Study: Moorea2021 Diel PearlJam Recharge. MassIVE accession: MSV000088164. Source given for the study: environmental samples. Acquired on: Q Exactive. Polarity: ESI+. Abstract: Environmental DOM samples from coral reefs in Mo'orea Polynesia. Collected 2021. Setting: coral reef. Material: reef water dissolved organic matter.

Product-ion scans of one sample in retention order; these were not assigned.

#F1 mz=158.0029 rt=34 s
productMz = [158.0031,146.0815,134.9990,130.0166,125.0026,106.9921,102.0221,97.0077,78.9973]
abundance = [3,4,4,6,100,90,4,51,17]

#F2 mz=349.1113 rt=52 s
productMz = [349.1079,331.1506,313.1412,299.1243,286.1397,196.0965,195.0656,181.0498,180.0652,153.0653,135.0441,134.0604,127.0390,110.0600,98.0604]
abundance = [100,12,6,7,6,4,7,7,6,4,9,4,4,4,4]

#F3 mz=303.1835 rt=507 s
productMz = [126.0914,114.0915,98.0965]
abundance = [100,27,38]
